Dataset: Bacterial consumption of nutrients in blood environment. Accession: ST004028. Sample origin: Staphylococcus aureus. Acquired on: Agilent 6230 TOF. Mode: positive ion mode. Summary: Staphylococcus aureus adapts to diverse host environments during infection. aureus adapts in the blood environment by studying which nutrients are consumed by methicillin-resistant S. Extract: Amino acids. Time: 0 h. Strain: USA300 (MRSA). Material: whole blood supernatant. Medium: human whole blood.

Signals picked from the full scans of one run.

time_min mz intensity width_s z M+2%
4.66 356.287 1.0e4 27 - -
4.66 222.119 8.0e3 12 - -
4.68 458.365 1.1e4 7 - -
4.68 729.931 7.8e3 19 2 -
4.70 838.512 1.8e4 34 - -
4.70 439.152 1.3e4 11 - -
4.70 791.578 9.2e3 40 - -
4.70 848.550 8.2e3 31 - -
4.71 679.307 3.2e4 33 1 -
4.71 90.976 1.8e4 53 - -
4.71 173.032 1.1e4 55 - -
4.71 444.337 1.1e4 26 - -
4.71 175.058 1.1e4 6 - -
4.71 226.155 9.3e3 21 - -
4.71 408.366 9.1e3 7 - -
4.75 312.223 8.7e3 53 - -
4.76 406.334 2.8e4 92 - -
4.76 336.201 1.1e4 21 - -
4.76 467.119 7.7e3 9 - -
4.78 155.061 1.2e4 36 - -
4.78 132.002 1.1e4 54 - -
4.78 169.091 9.4e3 8 - -
4.78 430.166 8.6e3 31 - -
4.78 352.228 8.6e3 11 - -
4.80 344.249 1.6e4 27 - -
4.80 108.079 1.1e4 118 - -
4.80 672.425 9.9e3 7 - -
4.80 507.226 9.7e3 163 - -
4.80 131.110 9.1e3 16 - -
4.80 421.240 8.9e3 108 - -
4.81 190.023 2.5e4 4 - -
4.81 605.145 1.0e4 9 - -
4.81 313.056 1.0e4 9 - -
4.81 330.235 8.6e3 11 - -
4.81 575.425 8.3e3 12 - -
4.83 440.229 2.3e4 16 1 -
4.83 790.576 1.3e4 56 - -
4.83 155.059 1.1e4 20 - -
4.83 468.393 1.0e4 13 - -
4.83 441.309 8.3e3 8 - -
4.83 389.142 7.9e3 9 - -
4.85 475.308 1.5e4 5 - -
4.85 541.246 1.1e4 30 - -
4.85 104.105 1.1e4 135 - -
4.85 220.155 9.9e3 22 - -
4.86 215.068 2.8e4 11 - -
4.86 232.088 1.1e4 10 - -
4.86 688.429 1.0e4 7 - -
4.86 569.319 9.5e3 8 - -
4.86 237.120 9.2e3 6 - -
4.86 931.597 8.5e3 8 - -
4.86 522.312 8.4e3 6 - -
4.88 539.389 1.3e4 18 - -
4.88 281.162 9.1e3 7 - -
4.88 280.181 8.8e3 9 - -
4.88 407.336 8.2e3 20 - -
4.90 489.215 3.7e4 186 - -
4.90 408.311 1.3e4 12 - -
4.90 564.358 1.0e4 32 - -
4.90 165.103 1.0e4 10 - -
4.91 478.323 9.4e3 5 - -
4.91 452.372 7.9e3 9 - -
4.91 847.294 7.8e3 27 - -
4.93 1118.471 1.7e4 10 1 -
4.93 368.428 1.6e4 11 - -
4.93 428.373 1.5e4 12 - -
4.93 411.051 1.5e4 13 - -
4.93 1096.494 1.2e4 9 - -
4.93 250.180 1.0e4 66 - -
4.93 253.151 1.0e4 34 - -
4.95 424.350 4.7e4 13 1 -
4.95 400.344 4.5e4 7 - -
4.95 538.400 3.5e4 31 - -
4.95 399.301 3.4e4 14 - -
4.95 832.583 2.8e4 41 1 -
4.95 427.359 2.0e4 11 - -
4.95 398.211 1.6e4 39 - -
4.95 448.342 1.3e4 14 - -
4.95 541.229 1.1e4 11 - -
4.95 468.388 9.3e3 20 - -
4.95 1129.497 8.7e3 186 - -
4.95 575.413 8.0e3 12 - -
4.96 521.180 1.5e4 10 - -
4.96 490.232 1.2e4 37 - -
4.96 408.365 1.0e4 11 - -
4.96 413.293 9.5e3 7 - -
4.96 249.140 8.9e3 11 - -
4.96 422.313 8.4e3 10 - -
4.96 210.054 8.4e3 14 - -
4.96 196.124 7.9e3 7 - -
4.96 678.486 7.8e3 39 - -
4.96 767.564 7.7e3 15 - -
4.96 551.370 7.7e3 5 - -
4.98 138.041 3.1e4 121 - -
4.98 553.376 1.8e4 38 1 -
4.98 798.542 1.6e4 42 - -
4.98 527.284 1.6e4 16 - -
4.98 543.163 1.2e4 7 - -
4.98 463.213 1.2e4 9 - -
4.98 148.131 8.7e3 5 - -
